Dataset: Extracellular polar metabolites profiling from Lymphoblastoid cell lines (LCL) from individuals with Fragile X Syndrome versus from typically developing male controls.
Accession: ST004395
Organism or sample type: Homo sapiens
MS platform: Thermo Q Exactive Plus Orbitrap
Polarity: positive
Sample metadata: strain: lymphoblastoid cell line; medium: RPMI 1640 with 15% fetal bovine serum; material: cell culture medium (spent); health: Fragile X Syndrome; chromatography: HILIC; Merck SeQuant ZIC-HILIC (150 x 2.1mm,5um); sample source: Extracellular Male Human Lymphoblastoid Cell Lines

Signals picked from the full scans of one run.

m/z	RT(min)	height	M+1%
216.066	7.92	1.1e5	-
89.071	7.92	9.5e4	-
385.003	7.92	6.8e4	-
179.118	7.92	6.8e4	-
229.154	7.92	6.6e4	-
413.083	7.92	6.4e4	-
164.128	7.92	5.4e4	-
144.982	7.95	2.6e5	-
142.134	7.95	1.5e5	-
188.066	7.95	1.4e5	-
199.015	7.95	1.3e5	-
171.087	7.95	9.5e4	-
160.983	7.95	6.3e4	-
157.994	7.95	6.1e4	-
110.097	7.95	4.9e4	-
319.038	7.97	3.4e5	-
96.056	7.97	2.1e5	-
132.096	7.97	1.3e5	-
263.017	7.97	9.6e4	-
469.079	7.97	6.9e4	-
140.986	8.00	2.4e5	-
341.023	8.00	1.4e5	-
198.017	8.00	8.4e4	-
221.018	8.02	3.1e5	-
154.047	8.02	2.9e5	-
176.029	8.02	2.1e5	-
270.038	8.02	2.1e5	-
403.425	8.02	1.3e5	-
254.020	8.02	1.3e5	-
291.118	8.02	1.0e5	-
428.275	8.02	9.4e4	-
343.054	8.04	2.2e5	-
284.079	8.04	1.1e5	-
101.060	8.04	9.8e4	-
277.033	8.04	9.8e4	-
170.032	8.07	3.9e5	-
164.092	8.07	2.1e5	-
468.140	8.07	2.0e5	-
803.844	8.07	1.4e5	-
72.056	8.07	1.3e5	-
125.038	8.07	1.3e5	-
491.179	8.07	1.2e5	-
209.033	8.09	2.9e5	-
228.027	8.09	1.3e5	-
146.980	8.09	1.1e5	-
155.062	8.09	1.1e5	-
87.079	8.11	1.5e5	-
531.350	8.11	1.1e5	-
389.178	8.14	2.3e5	-
211.028	8.14	1.4e5	-
284.106	8.14	1.3e5	-
353.184	8.14	1.2e5	-
227.125	8.14	1.0e5	-
194.098	8.14	1.0e5	-
140.126	8.14	9.6e4	-
537.194	8.14	7.4e4	-
259.107	8.14	7.3e4	-
331.110	8.16	1.8e5	-
448.142	8.16	1.6e5	-
239.148	8.16	1.3e5	-
108.081	8.16	6.2e4	-
81.045	8.19	3.6e5	-
85.029	8.19	2.6e5	-
380.047	8.19	1.9e5	-
253.022	8.19	1.8e5	-
245.020	8.19	1.3e5	-
324.116	8.19	1.3e5	-
229.129	8.19	1.1e5	-
370.051	8.19	1.1e5	-
259.190	8.19	1.1e5	-
82.053	8.19	9.7e4	-
302.134	8.21	3.0e5	-
230.095	8.21	2.8e5	-
217.129	8.21	2.1e5	-
269.062	8.21	2.0e5	-
340.153	8.21	1.4e5	-
172.096	8.21	1.3e5	-
241.154	8.21	7.9e4	-
169.986	8.23	2.6e5	-
357.107	8.23	2.6e5	-
246.018	8.23	2.1e5	-
170.096	8.23	1.7e5	-
170.056	8.23	1.6e5	-
111.069	8.23	8.1e4	-
184.108	8.26	2.8e5	-
315.127	8.26	2.1e5	-
95.013	8.26	1.9e5	-
210.072	8.26	1.9e5	-
171.062	8.26	9.9e4	-
147.058	8.28	3.3e5	-
143.154	8.28	2.1e5	-
190.986	8.28	1.9e5	-
293.145	8.30	2.9e5	-
337.096	8.30	2.7e5	-
200.033	8.30	2.6e5	-
255.097	8.30	2.4e5	-
495.133	8.30	2.3e5	-
211.107	8.30	1.9e5	-
153.066	8.30	1.9e5	-
202.028	8.30	1.8e5	-
124.112	8.30	1.4e5	-
111.044	8.30	1.4e5	-
159.006	8.30	1.2e5	-
182.081	8.30	1.1e5	-
156.066	8.33	3.6e5	-
107.061	8.33	3.2e5	-
103.087	8.33	3.0e5	-
351.060	8.33	2.8e5	-
82.066	8.33	2.4e5	-
119.086	8.33	1.3e5	-
360.060	8.33	1.3e5	-
350.062	8.33	1.3e5	-
372.044	8.33	1.3e5	-
83.050	8.33	1.1e5	-
110.027	8.33	1.1e5	-
97.055	8.33	7.8e4	-
79.042	8.35	3.8e5	-
110.060	8.35	3.4e5	-
358.065	8.35	3.2e5	-
912.730	8.35	3.0e5	-
373.042	8.35	2.2e5	-
315.127	8.35	2.0e5	-
186.087	8.35	2.0e5	-
140.069	8.35	1.9e5	-
461.183	8.35	1.9e5	-
175.119	8.35	1.7e5	-
316.116	8.35	1.4e5	-
85.052	8.35	1.4e5	-
518.043	8.35	1.3e5	-
505.147	8.35	1.3e5	-
277.199	8.35	1.0e5	-
317.112	8.35	1.0e5	-
85.042	8.37	3.6e5	-
286.151	8.37	2.9e5	-
147.061	8.37	2.4e5	-
912.927	8.37	1.7e5	-
337.044	8.37	1.6e5	-
238.118	8.37	1.1e5	-
120.081	8.37	8.4e4	-
147.086	8.40	3.9e5	-
359.090	8.40	1.7e5	-
539.097	8.40	1.5e5	-
476.091	8.40	1.4e5	-
97.040	8.40	1.4e5	-
194.129	8.40	1.4e5	-
193.058	8.40	1.2e5	-
481.118	8.40	1.0e5	-
402.127	8.40	8.8e4	-
116.126	8.42	2.4e5	-
225.123	8.42	2.3e5	-
188.012	8.42	1.8e5	-
147.092	8.42	1.8e5	-
261.144	8.42	1.7e5	-
119.090	8.42	1.6e5	-
70.029	8.42	1.2e5	-
82.066	8.42	1.2e5	-
236.073	8.42	1.1e5	-
100.040	8.42	1.0e5	-
181.097	8.42	7.5e4	-
212.100	8.45	3.1e5	-
357.031	8.45	3.1e5	-
912.662	8.45	2.6e5	-
160.108	8.45	2.2e5	-
301.099	8.45	1.7e5	-
152.051	8.45	1.7e5	-
252.144	8.45	8.4e4	-
186.017	8.47	3.4e5	-
230.007	8.47	2.0e5	-
321.033	8.47	1.8e5	-
126.128	8.47	9.0e4	-
405.189	8.47	7.3e4	-
120.045	8.49	2.2e5	-
323.081	8.49	1.8e5	-
343.015	8.49	1.3e5	-
359.026	8.49	1.0e5	-
144.102	8.49	9.5e4	-
344.049	8.49	9.5e4	-
576.192	8.49	7.2e4	-
323.029	8.49	7.0e4	-
142.142	8.49	5.8e4	-
331.060	8.52	1.7e5	-
345.075	8.52	1.6e5	-
267.097	8.52	1.2e5	-
196.057	8.52	1.1e5	-
252.048	8.52	8.9e4	-
142.134	8.52	7.8e4	-
195.113	8.52	5.6e4	-
128.954	8.54	1.3e5	-
309.065	8.54	1.2e5	-
192.998	8.54	8.7e4	-
287.083	8.54	8.2e4	-
226.116	8.54	7.9e4	-
117.066	8.57	9.8e4	-
137.107	8.57	7.3e4	-
257.128	8.59	1.9e5	-
82.014	8.59	8.6e4	-
156.149	8.59	8.2e4	-
142.086	8.59	5.7e4	-
148.133	8.59	5.1e4	-
151.086	8.61	8.3e4	-
139.018	8.61	6.9e4	-
358.015	8.61	6.3e4	-
302.083	8.61	4.9e4	-
214.006	8.64	1.4e5	-
75.094	8.64	6.7e4	-
336.033	8.64	6.1e4	-
758.220	8.64	5.0e4	-
207.998	8.66	6.7e4	-
117.960	8.66	6.6e4	-
271.077	8.66	6.5e4	-
250.093	8.66	5.8e4	-
198.087	8.69	2.9e5	-
265.069	8.69	2.5e5	-
181.108	8.69	2.4e5	-
438.201	8.69	2.4e5	-
228.111	8.69	2.3e5	-
383.040	8.69	1.3e5	-
384.114	8.69	1.2e5	-
140.126	8.69	1.0e5	-
340.066	8.69	8.9e4	-
138.066	8.69	8.9e4	-
145.097	8.69	8.4e4	-
133.105	8.69	8.1e4	-
291.949	8.69	8.0e4	-
168.065	8.69	6.5e4	-
148.053	8.71	3.4e5	-
201.017	8.71	2.1e5	-
157.061	8.71	1.8e5	-
209.103	8.71	1.7e5	-
211.056	8.71	1.3e5	-
152.082	8.71	1.2e5	-
82.053	8.71	9.6e4	-
381.031	8.71	8.6e4	-
214.012	8.71	8.1e4	-
139.086	8.71	7.1e4	-
148.002	8.71	6.5e4	-
130.034	8.71	6.2e4	-
367.164	8.71	5.7e4	-
161.128	8.73	2.8e5	-
157.074	8.73	2.5e5	-
245.006	8.73	2.2e5	-
359.049	8.73	1.3e5	-
374.012	8.73	1.2e5	-
361.046	8.73	1.2e5	-
111.069	8.73	1.1e5	-
264.059	8.73	1.1e5	-
155.118	8.73	7.2e4	-
133.133	8.73	6.8e4	-
339.064	8.76	3.7e5	-
373.015	8.76	3.7e5	-
131.034	8.76	3.4e5	-
93.045	8.76	3.2e5	-
122.081	8.76	3.1e5	-
361.059	8.76	2.5e5	20
203.114	8.76	1.8e5	-
394.997	8.76	1.7e5	-
156.071	8.76	1.6e5	-
238.045	8.76	1.3e5	-
85.042	8.76	1.2e5	-
299.036	8.76	1.1e5	-
150.076	8.76	9.4e4	-
203.012	8.76	8.4e4	-
241.154	8.76	8.0e4	-
126.091	8.76	6.0e4	-
85.029	8.78	3.0e5	-
204.134	8.78	2.9e5	-
130.054	8.78	2.6e5	-
353.028	8.78	2.1e5	-
140.986	8.78	2.0e5	-
216.063	8.78	1.5e5	-
139.050	8.78	1.4e5	-
352.030	8.78	1.4e5	-
375.010	8.78	1.4e5	-
156.082	8.78	1.3e5	-
119.058	8.78	1.1e5	-
146.980	8.78	1.0e5	-
381.079	8.78	9.1e4	-
247.002	8.78	7.5e4	-
193.028	8.78	7.3e4	-
246.004	8.78	6.5e4	-
131.056	8.78	6.1e4	-
169.097	8.78	6.1e4	-
171.145	8.78	5.6e4	-
194.084	8.80	3.8e5	-
83.022	8.80	1.7e5	-
100.051	8.80	1.2e5	-
166.086	8.80	1.0e5	-
226.037	8.80	9.9e4	-
89.108	8.80	9.6e4	-
901.858	8.80	8.7e4	-
214.099	8.80	8.6e4	-
172.060	8.80	7.4e4	-
877.379	8.80	7.2e4	-
117.074	8.80	7.1e4	-
485.289	8.80	6.4e4	-
270.148	8.80	5.1e4	-
76.040	8.83	3.6e5	-
158.165	8.83	2.5e5	-
101.035	8.83	1.8e5	-
855.748	8.83	1.7e5	-
172.116	8.83	1.7e5	-
215.017	8.83	8.8e4	-
141.102	8.83	8.3e4	-
71.069	8.83	5.7e4	-
329.148	8.85	3.8e5	-
868.367	8.85	2.0e5	110
399.144	8.85	1.7e5	-
139.011	8.85	1.5e5	-
262.050	8.85	1.5e5	-
215.114	8.85	1.4e5	-
285.119	8.85	7.6e4	-
200.103	8.85	7.0e4	-
115.087	8.88	3.3e5	-
337.017	8.88	2.2e5	-
358.999	8.88	1.9e5	-
221.025	8.88	1.7e5	-
291.118	8.88	1.4e5	-
206.055	8.88	1.4e5	-
235.128	8.88	1.1e5	-
325.049	8.88	1.1e5	-
347.043	8.88	9.9e4	-
141.066	8.88	9.5e4	-
360.994	8.88	7.4e4	-
949.441	8.88	7.3e4	-
158.093	8.88	5.7e4	-
210.196	8.88	4.1e4	-
177.062	8.90	3.5e5	-
144.065	8.90	3.0e5	-
164.092	8.90	1.6e5	-
272.017	8.90	1.2e5	-
339.012	8.90	9.0e4	-
177.100	8.90	7.2e4	-
172.097	8.90	5.1e4	-
230.991	8.92	3.1e5	-
114.055	8.92	2.7e5	-
228.027	8.92	2.5e5	-
133.097	8.92	1.2e5	-
141.983	8.92	1.2e5	-
98.060	8.92	1.1e5	-
232.986	8.92	1.1e5	-
227.010	8.92	1.1e5	-
114.128	8.92	6.6e4	-
231.989	8.92	5.7e4	-
179.154	8.92	4.5e4	-
126.103	8.92	4.0e4	-
187.001	8.95	3.6e5	10
220.067	8.95	1.7e5	-
324.997	8.95	1.1e5	-
130.097	8.95	1.0e5	-
252.973	8.95	9.9e4	-
230.023	8.95	9.2e4	-
154.097	8.95	6.0e4	-
116.962	8.95	5.2e4	-
87.100	8.95	4.3e4	-
323.002	8.97	2.0e5	-
344.983	8.97	1.7e5	-
241.129	8.97	1.3e5	-
333.028	8.97	1.1e5	-
708.510	8.97	1.0e5	-
311.033	8.97	1.0e5	-
346.979	8.97	7.6e4	-
182.022	8.97	6.9e4	-
197.041	8.97	6.8e4	-
366.965	8.97	6.0e4	-
181.014	8.97	5.5e4	-
388.180	8.97	5.2e4	-
289.051	8.97	5.0e4	-
113.103	8.97	4.6e4	-
218.113	8.97	4.4e4	-
219.022	9.00	7.0e4	-
199.990	9.02	1.0e5	-
129.139	9.02	4.7e4	-
181.097	9.02	3.8e4	-
88.079	9.05	5.6e4	-
86.084	9.05	4.2e4	-
146.165	9.05	4.1e4	-
190.050	9.05	3.0e4	-
212.104	9.05	3.0e4	-
912.730	9.07	5.7e4	-
159.100	9.07	4.7e4	-
101.116	9.07	4.5e4	-
170.117	9.07	4.2e4	-
193.097	9.07	3.9e4	-
191.040	9.09	5.3e4	-
272.258	9.09	4.6e4	-
262.038	9.12	1.9e5	-
289.976	9.12	9.6e4	-
141.051	9.12	8.2e4	-
101.108	9.12	7.0e4	-
146.027	9.12	6.4e4	-
306.001	9.12	6.3e4	-
244.004	9.12	4.7e4	-
160.152	9.12	4.7e4	-
288.978	9.12	4.0e4	-
211.028	9.12	3.9e4	-
257.042	9.12	3.8e4	-
157.170	9.12	3.5e4	-
130.154	9.12	3.3e4	-
132.150	9.12	2.9e4	-
298.052	9.14	1.0e5	-
